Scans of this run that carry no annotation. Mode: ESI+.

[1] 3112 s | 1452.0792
# m/e | rel_int
720.5598 | 986
732.5734 | 1000
733.5922 | 59
734.5996 | 146
746.5697 | 141
903.6881 | 64
915.6504 | 49
1393.0189 | 61

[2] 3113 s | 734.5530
# m/e | rel_int
184.0370 | 1000
185.0386 | 290
185.9897 | 137

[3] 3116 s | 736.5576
# m/e | rel_int
184.0717 | 1000
185.0753 | 305
186.0760 | 332
187.0796 | 80

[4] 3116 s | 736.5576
# m/e | rel_int
184.0154 | 1000
185.0085 | 409
186.0359 | 370
187.0680 | 94

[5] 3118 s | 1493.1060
# m/e | rel_int
732.5785 | 394
733.5816 | 880
734.5570 | 836
735.5344 | 299
746.6388 | 67
747.5900 | 138
748.5765 | 110
749.5745 | 60
758.5526 | 366
759.5737 | 876
760.5611 | 1000
761.5582 | 491
772.5546 | 52
773.6343 | 118
774.5684 | 166
775.5947 | 89
916.6013 | 41
917.5665 | 43
918.5854 | 32
942.6132 | 35
943.6759 | 64
944.7455 | 37
1434.0875 | 134

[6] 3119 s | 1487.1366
# m/e | rel_int
571.5674 | 38
705.6332 | 547
754.5956 | 140
755.6121 | 117
782.5632 | 1000
783.6283 | 36
796.6257 | 76
965.6254 | 877
966.6008 | 40

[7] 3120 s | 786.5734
# m/e | rel_int
124.9989 | 51
184.0718 | 1000
185.0754 | 383
186.0760 | 375
187.0795 | 81

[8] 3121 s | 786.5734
# m/e | rel_int
183.9874 | 1000
184.9860 | 465
185.9720 | 461
187.0012 | 102
727.5275 | 49
786.5701 | 40

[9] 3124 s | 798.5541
# m/e | rel_int
184.0203 | 1000
198.1089 | 37
478.3102 | 63
613.7997 | 46
615.5360 | 98
738.4824 | 90
739.5077 | 448
780.5645 | 634
781.5646 | 49

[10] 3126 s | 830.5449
# m/e | rel_int
183.9697 | 498
476.3073 | 63
477.0454 | 37
478.3583 | 537
496.4691 | 45
549.5598 | 71
550.5235 | 38
574.3518 | 312
576.2332 | 78
594.4478 | 80
605.4220 | 123
634.4757 | 55
643.3763 | 47
645.5520 | 193
647.6207 | 199
664.3971 | 51
674.5129 | 47
686.6609 | 31
702.4956 | 52
711.4413 | 104
753.6914 | 38
770.5264 | 1000
771.5332 | 910
772.5148 | 77
812.6196 | 651

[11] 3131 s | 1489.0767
# m/e | rel_int
705.7127 | 72
706.5450 | 815
707.5168 | 586
720.5687 | 84
721.6129 | 64
782.5844 | 894
783.5842 | 1000
784.6206 | 143
796.5671 | 133
797.6106 | 118
890.6736 | 51
965.5604 | 87
966.6388 | 235
967.6604 | 148
1429.9094 | 108

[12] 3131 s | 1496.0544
# m/e | rel_int
714.5251 | 427
732.6394 | 726
733.7814 | 285
734.6500 | 681
735.6551 | 788
736.5551 | 392
737.6562 | 562
738.8216 | 156
746.8289 | 174
750.5512 | 174
751.5388 | 99
758.5289 | 389
759.6831 | 341
760.7153 | 186
761.6420 | 423
762.5524 | 209
763.6382 | 324
764.5934 | 1000
773.5911 | 98
778.7815 | 117
782.6150 | 659
858.5153 | 141
918.2986 | 104
919.8781 | 116
947.8052 | 124
993.8835 | 105
1312.0419 | 95
1437.2446 | 169

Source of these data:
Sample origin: Mus musculus
Material: lung
Method: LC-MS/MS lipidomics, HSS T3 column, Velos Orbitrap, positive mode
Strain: C57BL/6J
Project: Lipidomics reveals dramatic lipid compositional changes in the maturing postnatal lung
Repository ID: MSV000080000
